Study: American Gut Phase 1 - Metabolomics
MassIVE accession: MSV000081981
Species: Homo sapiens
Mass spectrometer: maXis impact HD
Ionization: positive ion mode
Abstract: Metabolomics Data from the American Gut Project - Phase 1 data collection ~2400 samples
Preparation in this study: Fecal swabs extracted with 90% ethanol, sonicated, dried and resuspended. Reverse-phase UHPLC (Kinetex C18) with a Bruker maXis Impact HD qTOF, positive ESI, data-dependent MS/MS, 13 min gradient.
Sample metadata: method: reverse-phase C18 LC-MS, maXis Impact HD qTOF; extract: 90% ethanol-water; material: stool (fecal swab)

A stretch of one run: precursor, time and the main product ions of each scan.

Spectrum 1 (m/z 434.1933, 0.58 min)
strong (>30%): 434.1875
medium (5-30%): 222.9395 416.1756 391.8809 394.1930 399.0309 415.1360 320.1064 159.0545 177.0543 382.1883 210.9560 398.1031 336.0256 127.0363 289.1499 432.1643 181.9942 217.1225 176.1058 275.2488 318.9119 326.2190 394.9569 300.9808 432.1332 362.0119 204.1112

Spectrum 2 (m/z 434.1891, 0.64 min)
strong (>30%): 434.1898
medium (5-30%): 201.0681 382.1805 244.1191 81.0693 183.1151 210.0181 165.0988 265.1196 237.1829 239.1489 215.0762 359.0636 274.1025 284.2026 249.0649 348.1051 392.9982 412.0384 228.0763 253.1543 146.1630 261.0323 316.0829 387.2386
weak (<5%): 169.0957 212.1280 359.1133

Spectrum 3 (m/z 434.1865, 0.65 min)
strong (>30%): 169.0988 128.0572 145.0458 352.0638 223.0924 240.1611 293.0375 326.1248 267.1841 326.2393 365.0670 382.1051 133.0885 201.0715 254.1772 183.1149 312.0862 352.1571 231.0494 209.1569 264.1092 305.1343 328.1286
medium (5-30%): 141.0896 200.0863 203.0648 224.0898 257.1982

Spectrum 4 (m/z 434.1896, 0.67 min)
strong (>30%): 434.1858
medium (5-30%): 201.0859 339.2348 185.0967 316.1120 235.0595 83.0611 183.1543 255.0936 291.1862 403.4635 169.0983 323.1613 338.2285 120.0805 382.1056 114.0324 112.1009 347.9795 306.1364 364.9873 418.0922
weak (<5%): 115.8544 393.1801 416.1900 254.9161 170.1014 217.1535

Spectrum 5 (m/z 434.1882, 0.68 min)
strong (>30%): 434.1890
medium (5-30%): 201.0665 169.0977 416.1757 342.2263 273.1061 290.0990 301.1545 129.1364 256.0475 310.1877 139.1166 323.1555 392.1611 180.0771 291.1880 153.0748 163.1103 407.1786 237.0742 168.0624 286.0164 305.1084 400.1933 304.1512 316.1085 214.1438 236.0816

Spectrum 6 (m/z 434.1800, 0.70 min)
strong (>30%): 319.1211 392.0503 188.9231 220.0544 390.8372 159.0582 388.1414 392.1880 244.0980 172.9532 417.1629 351.7583 404.1906 182.1226 266.1054 309.1042 116.9293 147.0089 235.9868 324.9203 406.1958 135.1147 201.1222 289.0166 311.2897 404.8215 284.0377 177.1637

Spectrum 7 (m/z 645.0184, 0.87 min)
strong (>30%): 643.2445 419.1534 416.9272 619.7961 235.0820 630.9836 311.9715 430.3214 622.0299 643.1694 317.8456 361.7434 430.0518 583.0828 446.1157 599.7684 128.0708 365.1274 335.1687 568.4647 331.1098 323.0393 487.0454 536.8696 602.0158 600.7188 550.8708 387.1171

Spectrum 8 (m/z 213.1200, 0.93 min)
strong (>30%): 195.1207 89.0574
medium (5-30%): 125.9854 177.1050 148.1010 150.0067 133.0928 157.0802 196.1275 209.0998 116.0721 127.9730 196.1021 185.1613 163.0895 102.9678 197.1244 200.9612 183.9101
weak (<5%): 192.0685

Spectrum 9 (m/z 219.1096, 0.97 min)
strong (>30%): 219.1086 217.1030 175.0879 199.1209 131.0137 177.0032 157.0057
medium (5-30%): 176.9326 111.0698 127.0406 172.1298 86.0977 213.0271 200.1365 128.1063 142.0799

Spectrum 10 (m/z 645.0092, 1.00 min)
strong (>30%): 372.9604 587.1058 602.0156 340.9116 559.5419 378.9518 396.0177 137.0426 264.1396 312.0359 354.9600 395.0812 604.0244 441.0458 457.9329 156.0316 191.0278 485.9803 324.8346 519.0015 435.0247 469.9304 402.0476 641.4707 478.0540

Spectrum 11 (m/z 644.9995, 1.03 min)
strong (>30%): 645.0071 643.0236 253.9983 237.0018 230.1322 261.1768 183.9525 592.8614 597.2827
medium (5-30%): 421.4040 643.2460 379.3476 409.4641 552.2504 604.0571 641.5024 608.8128 391.8108 602.1274 624.8522 286.9800 557.1114 383.9857 603.0521 596.7725

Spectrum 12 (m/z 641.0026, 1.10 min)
strong (>30%): 641.0053 147.1146
medium (5-30%): 615.4459 175.0075 310.9983 525.5855 208.9851 467.0710 519.9679 266.9242 596.7932 281.0508 602.0243 581.9888 414.8781 480.8839 556.6340 556.7548 593.0870 195.0540 456.8220 609.8676

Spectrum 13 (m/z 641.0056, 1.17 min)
strong (>30%): 641.0111 262.0094 370.8314 435.9722 457.7178 486.3981 432.4522
medium (5-30%): 550.1719 272.9269 409.8020 422.2952 408.8402 494.7901 110.0824 303.1302 320.8331 188.0751 337.1606 582.0189 602.0245 330.8822 331.0272 434.7978 579.9447 365.1041 405.9848 603.9949 540.0140

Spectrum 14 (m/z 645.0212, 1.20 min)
strong (>30%): 602.0308 642.0093 264.9782 290.0016 516.4189 433.4795 437.0669 641.5196 522.0865 294.8816 576.8312 355.9498 383.9143 467.1747 599.0557 601.8827 625.1168 622.2609
medium (5-30%): 571.1080 606.5053

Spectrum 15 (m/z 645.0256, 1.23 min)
strong (>30%): 645.0236 641.5046 422.1677 420.9235 301.1217 352.9475 526.2041 560.8966 630.8745 209.9863 471.6661 340.9597 282.8368 410.9318
medium (5-30%): 602.0088 463.1739 564.8293 618.4295 643.2330 497.0413 205.0701 326.9893 577.1625 599.8625 455.7318

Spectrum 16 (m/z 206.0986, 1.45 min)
strong (>30%): 146.0604 188.0687
medium (5-30%): 170.0637 118.0618 189.0724 188.0426 119.0685 144.0812 142.9285 102.9652 132.0858 160.9209 145.0851 143.0670 199.9387 133.0811 161.0097 131.0018 175.0733 158.0846

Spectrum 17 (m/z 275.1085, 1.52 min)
strong (>30%): 275.1085
medium (5-30%): 231.0856 197.9953 134.9251 250.9392 135.0931 232.9258 129.0995 201.0632 229.0028 233.9598 84.0804 271.9016 231.1139 273.1887 256.9033 204.9859

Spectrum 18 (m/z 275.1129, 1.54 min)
strong (>30%): 275.1100
medium (5-30%): 129.1013 247.0663 237.9635 231.1097 107.0682 133.0972 228.0282 204.8529 217.8539
weak (<5%): 231.0825 199.1180

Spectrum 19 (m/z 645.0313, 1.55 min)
strong (>30%): 578.6313 339.9294 422.3050 393.9753 354.1021 349.0785 602.0394 434.8957 559.2501 433.9407 478.9801 601.9774 606.5098 602.1603 237.0039 463.1943 611.9358 551.1891 389.1530 413.9770 567.7574

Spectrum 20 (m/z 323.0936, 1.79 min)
strong (>30%): 277.0948 207.0526
medium (5-30%): 145.0177 163.0280 189.0400 205.0355 251.0758 295.1060 296.1104 233.0612 278.0943 259.0950 178.1001 270.0749 196.9054 321.2394 190.0501 274.0420 178.9992 237.0351 314.0204 277.0651 277.1609 305.1644 128.0569 164.0293

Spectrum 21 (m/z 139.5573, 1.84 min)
strong (>30%): 126.0428
medium (5-30%): 137.0488 130.9322 126.1423 100.0279 88.9874 116.9686 108.9499 110.8831

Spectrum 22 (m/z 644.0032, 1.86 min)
strong (>30%): 644.0125
medium (5-30%): 641.0026 521.1666 439.3647 207.9528 203.9938 573.9679 540.0412 539.5625 315.0403 336.0130 535.0550 602.0215 275.1063 317.0438 364.7868 495.2530 420.9391
weak (<5%): 136.0614 245.1162 473.9359 316.9303 517.9918 601.9650 556.9932 622.0340 641.5221 212.9137

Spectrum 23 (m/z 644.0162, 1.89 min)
strong (>30%): 644.0168
medium (5-30%): 602.0363 281.1058 292.1303 406.2986 497.0961 192.9731 307.0000 330.8069 604.0220 526.9510 529.3488 228.9092 352.9044 425.8936 477.1182 605.0446 303.9891 393.9608 251.0430 318.0712 214.0171 450.9769 640.9709 641.0173 434.2126 404.2332 455.9887

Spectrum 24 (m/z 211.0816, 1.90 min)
strong (>30%): 211.0806
medium (5-30%): 156.9745 196.0602 124.0533 126.0635 152.0677 183.0827 166.1094 151.0624 96.0427 163.0773 186.9646 140.9537 208.9147 192.0636
weak (<5%): 108.0820 84.0426 154.0194

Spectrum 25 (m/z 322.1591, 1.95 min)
strong (>30%): 303.1417
medium (5-30%): 304.1436 231.9805 322.1557 161.0104 286.8772 171.1360 211.0499 293.0215
weak (<5%): 192.2037 299.0373 266.9522 159.0803 162.9808 80.9477 269.0360 270.0291 257.1618 286.0796 263.0451 166.0871 197.9469 207.0516 320.1793 145.0959 179.1187 309.9819

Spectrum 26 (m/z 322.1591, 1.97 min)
strong (>30%): 303.1408
medium (5-30%): 275.0760 304.1404 295.9002
weak (<5%): 130.0676 139.9819 166.0888 217.0511 221.9672 280.1706 292.0742 120.0776 213.9903 281.9878 84.0432 247.1379 107.0515 189.0439 248.9408 277.1242 292.9962 320.2037 306.1723 320.1669

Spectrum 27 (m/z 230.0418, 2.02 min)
strong (>30%): 230.0412
medium (5-30%): 116.0668 178.0557 207.0287 159.1160 149.0982 86.0985 206.0280 129.0698 155.0376 97.0276 213.1157 204.9625

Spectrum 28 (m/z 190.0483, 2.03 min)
strong (>30%): 162.0555
medium (5-30%): 163.0553 148.0345 84.0768 133.0592 139.9807 120.0447 179.0407 152.9329 167.0915 134.0542 165.9821

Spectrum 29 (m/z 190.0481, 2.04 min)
strong (>30%): 162.0538
medium (5-30%): 115.0800 130.9972 123.9715 138.9804 117.0344 116.0526 119.0454 121.9722

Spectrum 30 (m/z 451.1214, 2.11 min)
strong (>30%): 451.1198
medium (5-30%): 331.1788 391.0784 350.1386 276.0685 434.1680 95.9186 353.0378 189.0718 404.0512 253.0820 412.4127 435.2241 235.1000 265.0970 230.0433 323.2242 384.1413 305.0050 195.0567 276.0305 355.0801 430.1535 231.0702 404.1818 169.0560 356.0001 361.1370

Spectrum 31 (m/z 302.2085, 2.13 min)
strong (>30%): 283.1742 89.0590 133.0848
medium (5-30%): 284.1768 177.1112
weak (<5%): 285.1802 134.0848 195.1199 90.0620 239.1488 221.1342 300.2033

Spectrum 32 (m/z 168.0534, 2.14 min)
strong (>30%): 168.0528
medium (5-30%): 84.9594 125.9880 139.0629 132.0429 114.9687 126.0414 162.9979 162.0048 127.9682 133.0321 138.0406 140.9819 104.9072 142.9544 145.0167
weak (<5%): 160.0634

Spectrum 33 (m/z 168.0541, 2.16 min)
strong (>30%): 168.0537
medium (5-30%): 148.0580 84.9610 155.0459 139.0513 126.0447
weak (<5%): 144.9641 143.9934 159.0492 125.9838 104.0309 139.1153 120.0229 133.0320 138.9939 149.0863 122.0383 127.0400 135.0461 147.0340 105.0677 151.0932 111.0751

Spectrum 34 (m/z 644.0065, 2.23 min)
strong (>30%): 644.0121
medium (5-30%): 640.9985 279.1527 221.1009 143.0664 602.0333 582.0076 85.0265 625.4633 254.1413 480.5269 518.9674 603.0034
weak (<5%): 201.1213 610.4001 240.9109 412.9536 538.0188 590.2385 406.1523 429.9334 543.0104 582.9135 612.1373 261.1245 283.1077 579.8688 596.2075

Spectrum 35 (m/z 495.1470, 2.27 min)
strong (>30%): 495.1477
medium (5-30%): 244.1331
weak (<5%): 177.1203 466.1829 463.0514 483.2324 203.0373 383.1533 163.0973 182.9311 245.9350 433.1653 451.2115 109.0267 137.0212 203.0922 287.1437 325.8690 327.1391 375.2049 314.1026 331.1800 471.1743 187.1462 420.9959 474.1836 245.2572 460.1631

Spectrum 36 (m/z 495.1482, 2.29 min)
strong (>30%): 495.1494
medium (5-30%): 375.1948 376.2085
weak (<5%): 417.0687 356.1290 376.4611 430.0388 420.7592 470.8230 167.0593 187.0835 487.4742 493.2798 133.0857 276.1083 389.0646 430.7544 97.0659 277.8912 155.0675 224.9574 275.0214 287.1537 349.0795 391.1550 448.0395 492.1994 279.0749

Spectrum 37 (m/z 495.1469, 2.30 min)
strong (>30%): 495.1452
medium (5-30%): 375.1941 172.0688 149.0176 313.1138 340.9893
weak (<5%): 329.1079 346.6934 133.0869 224.9946 461.9293 184.0858 225.0784 219.1300 141.0871 389.1028 297.0346 124.9899 147.0915 215.1234 332.1540 435.1694 468.6724 407.1487 450.5358 463.9464 470.9546 188.0666

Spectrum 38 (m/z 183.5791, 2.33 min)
strong (>30%): 161.0640 139.0524 163.0263 148.0522 126.0419
medium (5-30%): 159.9662 100.9901 145.0186 174.0737 104.0310 161.1737 162.0651 84.0365 152.1434 177.0484 160.0586 166.0948 124.9852 141.9582 155.9724 161.0085
weak (<5%): 146.0206 164.0143 113.9628

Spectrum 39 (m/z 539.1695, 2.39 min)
strong (>30%): 539.1754
medium (5-30%): 419.2180 231.0806 537.1857 239.0956 375.7365 453.0537 386.9414 367.7961 154.0892 264.0994 296.9064 231.1115 309.1169 476.2472 433.4052 136.0771 235.0681 151.0099 221.0612 254.9176 285.1126 404.8019 254.1154 431.2111 524.0015 336.0807 479.0574

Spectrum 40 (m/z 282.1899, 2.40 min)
strong (>30%): 282.1884
medium (5-30%): 133.0877 177.1115 265.1606 89.0587 178.1163 255.0571 266.0324 87.0498 255.9288 146.8598 210.0479 187.0424 222.0450 260.1486 224.2052 230.0099
weak (<5%): 93.0675 145.1626 133.0616 136.9318 222.1371 254.0402 266.1379 220.0271 193.1340 248.0229

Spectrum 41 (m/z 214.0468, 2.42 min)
strong (>30%): 214.0451
medium (5-30%): 125.9828 127.0482 184.0822 200.0608 102.9463
weak (<5%): 204.0625 171.0961

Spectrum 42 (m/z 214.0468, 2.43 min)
strong (>30%): 214.0493
medium (5-30%): 84.9572 198.0929 97.8534 146.0696 188.0550 125.9825 156.9545 132.0425 169.0843 168.0450 153.1259 180.0183 206.0357
weak (<5%): 154.0350 172.9630

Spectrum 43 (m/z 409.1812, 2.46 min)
strong (>30%): 407.1881 409.1817

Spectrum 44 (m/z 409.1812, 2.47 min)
strong (>30%): 407.1885 409.1832
medium (5-30%): 349.1865
weak (<5%): 231.0837 365.1561

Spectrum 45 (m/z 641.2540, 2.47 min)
strong (>30%): 371.2267
medium (5-30%): 133.0846 156.0109 89.0588 271.0300 372.2271 177.1121
weak (<5%): 373.2357 327.2058 221.1412 265.1617 273.0340

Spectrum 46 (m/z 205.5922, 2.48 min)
strong (>30%): 183.0765 161.0640
medium (5-30%): 139.0527 189.0420 163.0253 145.0172 126.0434 117.0380 100.9890 184.0760 182.0150
weak (<5%): 181.0474 183.1241 119.0494 124.1139 174.0748 150.0530 169.0638 162.0579 204.0579 144.9579 150.0263 185.0758 135.0461 148.0549 160.0523 94.0611 100.0277

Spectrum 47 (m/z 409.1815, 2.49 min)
strong (>30%): 407.1886
medium (5-30%): 409.1827 349.1843
weak (<5%): 350.1855

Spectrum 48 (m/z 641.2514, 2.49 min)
strong (>30%): 371.2266
medium (5-30%): 133.0850 89.0592 372.2303 271.0295 156.0120 177.1088 273.0270
weak (<5%): 272.0352 221.1394 265.1616 157.0146 373.2314 134.0890

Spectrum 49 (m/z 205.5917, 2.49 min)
strong (>30%): 183.0778 161.0636
medium (5-30%): 163.0269 126.0419 145.0185 139.0502 181.0355 189.0440 152.0611 153.9724 116.1275 184.0770 119.0000 201.8562 135.0499
weak (<5%): 140.0553 173.0083 174.0706 148.0514 183.0451 100.9910 172.9287 156.0089 171.9843 97.9382 183.0070 158.0045 159.0287

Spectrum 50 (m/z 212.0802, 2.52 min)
strong (>30%): 212.0791
medium (5-30%): 161.0648 183.0810 139.0520 195.1288 148.0566 162.0707 146.0354 193.1561 168.0522 183.2005 160.0416 113.9618 174.0175 190.0143 84.9542 144.8606
weak (<5%): 83.0452

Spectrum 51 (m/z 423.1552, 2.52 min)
strong (>30%): 421.1700 423.1584
medium (5-30%): 363.1636 207.0544 133.0608 305.1563 332.1799 267.0843 265.1511 265.0723 365.1377 159.0819 199.1047 381.1098 367.1879 201.0815 292.1377
weak (<5%): 192.8879 336.1507 420.9294 277.0394 91.0535 276.9960 405.1706 254.0844 271.0929 203.0552 230.0674
